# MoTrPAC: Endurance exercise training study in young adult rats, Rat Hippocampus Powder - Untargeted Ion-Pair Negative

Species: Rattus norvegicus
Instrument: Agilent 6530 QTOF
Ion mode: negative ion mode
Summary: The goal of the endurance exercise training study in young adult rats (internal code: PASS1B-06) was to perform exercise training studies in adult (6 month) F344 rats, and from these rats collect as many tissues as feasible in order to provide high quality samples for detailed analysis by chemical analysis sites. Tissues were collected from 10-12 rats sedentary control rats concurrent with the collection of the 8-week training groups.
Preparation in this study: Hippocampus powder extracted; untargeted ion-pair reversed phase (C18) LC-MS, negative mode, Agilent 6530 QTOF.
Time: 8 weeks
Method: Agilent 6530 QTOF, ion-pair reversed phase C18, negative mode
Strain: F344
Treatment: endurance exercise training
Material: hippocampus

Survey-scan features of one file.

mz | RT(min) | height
217.003 | 3.50 | 1.6e3
516.956 | 3.52 | 1.2e3
535.155 | 3.57 | 2.7e3
436.109 | 3.59 | 3.2e3
617.099 | 3.59 | 1.3e3
534.021 | 3.59 | 1.1e3
720.154 | 3.59 | 9.8e2
639.083 | 3.59 | 9.6e2
353.030 | 3.60 | 1.3e3
557.136 | 3.60 | 1.0e3
247.974 | 3.62 | 1.1e3
889.188 | 3.62 | 1.0e3
803.234 | 3.62 | 9.8e2
267.074 | 3.65 | 3.0e3
243.977 | 3.65 | 1.6e3
351.014 | 3.65 | 9.2e2
100.934 | 3.67 | 2.8e3
315.081 | 3.67 | 2.0e3
113.926 | 3.67 | 1.1e3
98.025 | 3.69 | 1.5e3
349.019 | 3.70 | 1.7e3
415.129 | 3.72 | 1.6e3
293.099 | 3.72 | 1.3e3
216.962 | 3.75 | 2.4e3
332.049 | 3.75 | 1.2e3
246.973 | 3.77 | 3.8e3
165.961 | 3.77 | 1.4e3
478.099 | 3.77 | 1.2e3
227.961 | 3.79 | 3.5e3
202.982 | 3.79 | 1.3e3
247.972 | 3.79 | 1.2e3
181.976 | 3.79 | 1.1e3
228.962 | 3.80 | 1.1e3
133.924 | 3.82 | 1.2e3
516.048 | 3.82 | 1.0e3
185.971 | 3.87 | 9.8e2
678.064 | 3.89 | 1.3e3
353.028 | 3.95 | 2.0e3
522.063 | 3.95 | 1.0e3
718.019 | 3.97 | 9.7e2
515.046 | 3.99 | 1.4e3
337.063 | 3.99 | 1.2e3
723.030 | 3.99 | 1.2e3
722.027 | 4.00 | 1.2e3
906.024 | 4.00 | 1.2e3
700.046 | 4.02 | 1.3e3
703.053 | 4.02 | 1.2e3
562.016 | 4.02 | 9.4e2
346.010 | 4.04 | 1.4e3
907.029 | 4.04 | 1.3e3
725.035 | 4.04 | 9.9e2
1092.038 | 4.04 | 9.4e2
537.028 | 4.05 | 9.7e2
451.120 | 4.07 | 1.4e3
538.032 | 4.09 | 1.0e3
620.152 | 4.09 | 9.3e2
429.138 | 4.10 | 1.9e3
1079.943 | 4.12 | 1.3e3
158.939 | 4.14 | 2.7e3
216.855 | 4.15 | 1.5e3
683.112 | 4.19 | 1.2e3
698.214 | 4.22 | 2.4e3
741.126 | 4.24 | 1.1e3
586.106 | 4.24 | 1.1e3
303.015 | 4.25 | 1.1e3
415.122 | 4.27 | 1.2e3
317.980 | 4.27 | 1.2e3
320.987 | 4.29 | 1.9e3
318.986 | 4.29 | 1.4e3
592.124 | 4.29 | 1.0e3
125.966 | 4.30 | 4.2e3
100.934 | 4.30 | 3.6e3
322.983 | 4.30 | 9.4e2
622.001 | 4.32 | 1.4e3
130.929 | 4.32 | 9.9e2
133.924 | 4.34 | 1.2e3
1053.033 | 4.35 | 1.0e3
472.998 | 4.35 | 9.5e2
365.136 | 4.45 | 1.1e3
498.173 | 4.47 | 2.1e3
216.853 | 4.47 | 1.1e3
199.852 | 4.59 | 1.5e3
1041.041 | 4.59 | 1.0e3
216.855 | 4.62 | 1.5e3
442.083 | 4.65 | 1.2e3
263.996 | 4.67 | 9.5e2
504.040 | 4.69 | 1.1e3
337.026 | 4.69 | 9.8e2
117.929 | 4.70 | 1.3e3
130.945 | 4.72 | 2.9e3
652.180 | 4.80 | 1.7e3
118.925 | 4.80 | 1.4e3
480.983 | 4.80 | 9.3e2
159.940 | 4.82 | 1.3e3
620.137 | 4.83 | 1.4e3
645.089 | 4.85 | 1.7e3
141.017 | 4.87 | 1.4e3
997.189 | 4.87 | 1.4e3
1041.034 | 4.87 | 9.4e2
569.103 | 4.88 | 2.8e3
603.041 | 4.88 | 1.4e3
585.073 | 4.90 | 9.7e2
975.207 | 4.92 | 2.5e3
627.018 | 4.92 | 1.2e3
651.106 | 4.92 | 1.0e3
966.002 | 4.92 | 9.4e2
529.921 | 4.93 | 1.0e3
488.104 | 4.95 | 2.7e3
660.055 | 4.98 | 1.0e3
217.004 | 5.00 | 1.6e3
132.924 | 5.03 | 9.8e2
511.952 | 5.07 | 9.4e2
141.016 | 5.13 | 1.3e3
425.080 | 5.15 | 1.3e3
742.146 | 5.20 | 1.4e3
625.023 | 5.20 | 9.9e2
933.159 | 5.20 | 9.3e2
467.035 | 5.22 | 1.5e3
913.095 | 5.22 | 1.4e3
891.115 | 5.23 | 2.8e3
544.979 | 5.23 | 2.0e3
558.989 | 5.23 | 1.2e3
543.020 | 5.25 | 1.8e3
529.923 | 5.27 | 1.6e3
201.958 | 5.27 | 1.0e3
579.974 | 5.27 | 9.9e2
557.986 | 5.27 | 9.9e2
982.998 | 5.27 | 9.7e2
134.895 | 5.30 | 1.2e3
234.977 | 5.30 | 9.6e2
159.941 | 5.32 | 1.0e3
102.976 | 5.33 | 2.2e3
333.060 | 5.38 | 2.0e3
135.031 | 5.42 | 1.5e3
1122.960 | 5.43 | 3.2e3
966.001 | 5.43 | 3.2e3
957.969 | 5.43 | 2.8e3
1023.977 | 5.43 | 2.2e3
1056.027 | 5.43 | 1.9e3
1062.016 | 5.43 | 1.1e3
1056.034 | 5.45 | 1.7e3
217.004 | 5.45 | 9.8e2
241.012 | 5.47 | 1.6e3
433.038 | 5.48 | 1.2e3
210.044 | 5.50 | 1.1e3
435.959 | 5.52 | 3.9e3
595.935 | 5.52 | 2.6e3
598.943 | 5.52 | 1.1e3
695.963 | 5.53 | 1.1e3
547.084 | 5.55 | 2.5e3
465.067 | 5.55 | 2.4e3
728.911 | 5.55 | 1.2e3
792.940 | 5.55 | 1.0e3
674.886 | 5.55 | 9.6e2
696.972 | 5.57 | 1.3e3
449.070 | 5.58 | 3.6e3
499.967 | 5.58 | 2.0e3
444.092 | 5.58 | 1.2e3
826.897 | 5.58 | 1.1e3
447.017 | 5.58 | 9.4e2
1041.038 | 5.58 | 9.2e2
628.883 | 5.60 | 1.8e3
189.005 | 5.60 | 1.7e3
471.051 | 5.60 | 1.6e3
117.020 | 5.60 | 1.2e3
419.961 | 5.60 | 9.8e2
630.898 | 5.62 | 1.9e3
417.949 | 5.62 | 1.8e3
794.958 | 5.62 | 1.3e3
1033.988 | 5.62 | 9.9e2
632.913 | 5.63 | 1.6e3
575.969 | 5.63 | 1.4e3
808.945 | 5.63 | 1.3e3
830.925 | 5.63 | 1.3e3
596.943 | 5.65 | 2.8e3
895.983 | 5.65 | 1.2e3
828.914 | 5.65 | 1.2e3
796.972 | 5.65 | 1.1e3
238.996 | 5.65 | 9.7e2
512.030 | 5.67 | 1.6e3
399.938 | 5.67 | 1.4e3
565.034 | 5.67 | 1.1e3
142.999 | 5.68 | 2.0e3
422.928 | 5.68 | 1.8e3
112.988 | 5.68 | 1.8e3
115.004 | 5.68 | 1.7e3
351.057 | 5.68 | 1.6e3
373.038 | 5.68 | 1.2e3
669.048 | 5.68 | 1.1e3
326.111 | 5.70 | 4.2e3
723.976 | 5.70 | 2.1e3
99.009 | 5.70 | 1.8e3
59.014 | 5.70 | 1.4e3
401.953 | 5.70 | 1.3e3
815.039 | 5.70 | 1.2e3
584.102 | 5.70 | 9.9e2
722.960 | 5.70 | 9.4e2
813.030 | 5.70 | 9.2e2
738.202 | 5.72 | 2.7e3
1109.307 | 5.72 | 1.5e3
699.038 | 5.72 | 1.3e3
897.996 | 5.72 | 1.0e3
538.019 | 5.73 | 9.4e2
645.122 | 5.75 | 1.6e3
647.137 | 5.75 | 1.4e3
516.008 | 5.75 | 1.2e3
766.004 | 5.75 | 9.3e2
462.033 | 5.77 | 1.7e3
690.022 | 5.77 | 1.5e3
471.105 | 5.77 | 1.4e3
174.016 | 5.77 | 1.1e3
517.007 | 5.77 | 9.3e2
385.062 | 5.83 | 2.0e3
57.035 | 5.83 | 1.0e3
367.052 | 5.85 | 1.8e3
383.050 | 5.85 | 1.1e3
129.020 | 5.87 | 3.8e3
87.009 | 5.87 | 2.7e3
1023.979 | 5.87 | 2.6e3
863.150 | 5.87 | 1.5e3
522.107 | 5.88 | 2.0e3
671.124 | 5.88 | 1.8e3
484.131 | 5.88 | 1.6e3
540.118 | 5.88 | 1.6e3
980.228 | 5.88 | 1.1e3
102.976 | 5.90 | 3.0e3
429.058 | 5.90 | 2.7e3
948.290 | 5.90 | 1.5e3
147.030 | 5.92 | 3.8e3
1135.334 | 5.92 | 1.6e3
298.024 | 5.93 | 2.9e3
564.779 | 5.93 | 1.6e3
897.979 | 5.93 | 1.5e3
343.021 | 5.93 | 1.4e3
484.094 | 5.93 | 1.4e3
401.057 | 5.93 | 1.3e3
1112.019 | 5.93 | 1.3e3
625.012 | 5.93 | 1.2e3
662.755 | 5.93 | 1.2e3
760.728 | 5.93 | 1.1e3
1130.036 | 5.93 | 9.9e2
722.989 | 5.95 | 4.2e3
504.052 | 5.95 | 2.9e3
444.820 | 5.95 | 2.8e3
888.630 | 5.95 | 2.6e3
800.004 | 5.95 | 2.5e3
790.653 | 5.95 | 2.2e3
778.023 | 5.95 | 1.8e3
1017.966 | 5.95 | 1.7e3
414.859 | 5.95 | 1.6e3
737.743 | 5.95 | 1.5e3
820.965 | 5.95 | 1.5e3
635.771 | 5.95 | 1.0e3
684.831 | 5.97 | 3.1e3
541.790 | 5.97 | 2.9e3
196.951 | 5.97 | 1.6e3
512.835 | 5.97 | 1.6e3
443.812 | 5.97 | 1.6e3
610.813 | 5.97 | 1.4e3
828.750 | 5.97 | 1.1e3
510.859 | 5.98 | 2.1e3
642.129 | 5.98 | 1.3e3
618.163 | 6.00 | 2.9e3
314.905 | 6.00 | 2.7e3
716.137 | 6.00 | 2.4e3
388.065 | 6.00 | 1.6e3
590.095 | 6.00 | 1.6e3
722.778 | 6.00 | 1.2e3
216.928 | 6.02 | 1.2e3
624.801 | 6.03 | 4.2e3
842.737 | 6.03 | 3.6e3
728.795 | 6.03 | 2.7e3
434.864 | 6.03 | 1.8e3
956.684 | 6.03 | 1.5e3
702.026 | 6.03 | 9.5e2
428.849 | 6.05 | 1.9e3
630.819 | 6.07 | 3.9e3
532.840 | 6.07 | 3.5e3
956.679 | 6.07 | 1.3e3
532.842 | 6.08 | 4.0e3
646.784 | 6.08 | 2.6e3
750.776 | 6.08 | 1.8e3
611.144 | 6.10 | 1.7e3
962.697 | 6.10 | 1.6e3
864.719 | 6.10 | 1.5e3
848.751 | 6.10 | 1.2e3
553.138 | 6.10 | 9.2e2
124.992 | 6.12 | 2.0e3
652.801 | 6.12 | 1.4e3
766.742 | 6.15 | 9.3e2
136.892 | 6.17 | 3.4e3
694.893 | 6.18 | 2.5e3
906.812 | 6.18 | 1.3e3
912.829 | 6.18 | 1.2e3
476.958 | 6.20 | 2.7e3
574.933 | 6.20 | 2.4e3
808.835 | 6.20 | 1.4e3
1026.770 | 6.20 | 1.0e3
956.975 | 6.22 | 2.9e3
596.916 | 6.22 | 2.0e3
814.853 | 6.22 | 1.9e3
928.798 | 6.22 | 1.4e3
792.871 | 6.22 | 1.4e3
688.876 | 6.22 | 1.3e3
872.914 | 6.22 | 1.2e3
716.877 | 6.22 | 1.1e3
830.818 | 6.22 | 9.6e2
541.034 | 6.23 | 3.5e3
736.988 | 6.23 | 3.2e3
758.970 | 6.23 | 2.6e3
856.948 | 6.23 | 2.6e3
970.887 | 6.23 | 1.8e3
850.931 | 6.23 | 1.7e3
135.895 | 6.23 | 1.4e3
752.954 | 6.23 | 1.1e3
1068.866 | 6.23 | 1.1e3
1074.882 | 6.23 | 9.8e2
612.883 | 6.23 | 9.2e2
1061.093 | 6.25 | 3.7e3
921.022 | 6.25 | 3.4e3
1018.999 | 6.25 | 2.7e3
779.082 | 6.25 | 2.4e3
976.905 | 6.25 | 2.1e3
357.000 | 6.25 | 1.9e3
899.040 | 6.25 | 1.8e3
1083.076 | 6.25 | 1.7e3
1132.939 | 6.25 | 1.5e3
1012.982 | 6.25 | 1.5e3
1138.956 | 6.25 | 1.3e3
1040.982 | 6.25 | 1.2e3
378.982 | 6.25 | 1.1e3
1090.849 | 6.25 | 1.1e3
259.023 | 6.27 | 3.7e3
1181.052 | 6.27 | 1.4e3
153.869 | 6.28 | 1.3e3
523.101 | 6.28 | 9.4e2
196.894 | 6.32 | 9.5e2
199.804 | 6.35 | 2.0e3
197.808 | 6.35 | 1.7e3
660.993 | 6.35 | 1.4e3
915.006 | 6.35 | 1.1e3
195.811 | 6.35 | 1.1e3
774.935 | 6.37 | 1.1e3
823.048 | 6.37 | 1.0e3
943.003 | 6.37 | 9.9e2
243.968 | 6.41 | 1.8e3
425.065 | 6.48 | 9.4e2
489.042 | 6.51 | 3.0e3
771.052 | 6.51 | 1.1e3
328.936 | 6.53 | 1.8e3
406.317 | 6.55 | 1.8e3
549.062 | 6.56 | 3.0e3
419.048 | 6.56 | 2.1e3
831.072 | 6.56 | 1.0e3
579.074 | 6.58 | 1.5e3
483.049 | 6.60 | 1.2e3
525.071 | 6.60 | 1.1e3
89.025 | 6.61 | 4.1e3
531.063 | 6.61 | 1.5e3
201.038 | 6.61 | 1.2e3
203.083 | 6.61 | 1.1e3
543.088 | 6.61 | 9.7e2
116.928 | 6.63 | 1.2e3
229.013 | 6.63 | 9.7e2
982.021 | 6.65 | 1.8e3
1051.949 | 6.65 | 1.6e3
59.015 | 6.65 | 1.3e3
130.944 | 6.65 | 9.2e2
550.994 | 6.66 | 1.2e3
713.047 | 6.68 | 1.6e3
907.044 | 6.68 | 1.3e3
259.023 | 6.70 | 3.1e3
453.019 | 6.70 | 2.9e3
401.025 | 6.70 | 1.6e3
647.016 | 6.70 | 1.5e3
723.010 | 6.70 | 1.3e3
813.010 | 6.70 | 1.3e3
96.970 | 6.70 | 1.3e3
1101.036 | 6.70 | 1.2e3
834.994 | 6.70 | 1.2e3
461.048 | 6.70 | 1.2e3
932.975 | 6.70 | 1.1e3
289.034 | 6.70 | 1.0e3
641.003 | 6.70 | 1.0e3
1034.994 | 6.70 | 1.0e3
819.028 | 6.71 | 4.3e3
1185.035 | 6.71 | 3.2e3
1013.021 | 6.71 | 2.6e3
822.972 | 6.71 | 2.2e3
1179.020 | 6.71 | 2.1e3
650.959 | 6.71 | 1.7e3
1110.997 | 6.71 | 1.7e3
1108.980 | 6.71 | 1.6e3
1079.058 | 6.71 | 1.5e3
1120.976 | 6.71 | 1.3e3
885.060 | 6.71 | 1.2e3
897.009 | 6.73 | 4.1e3
462.978 | 6.73 | 3.9e3
472.063 | 6.73 | 3.6e3
1075.037 | 6.73 | 3.5e3
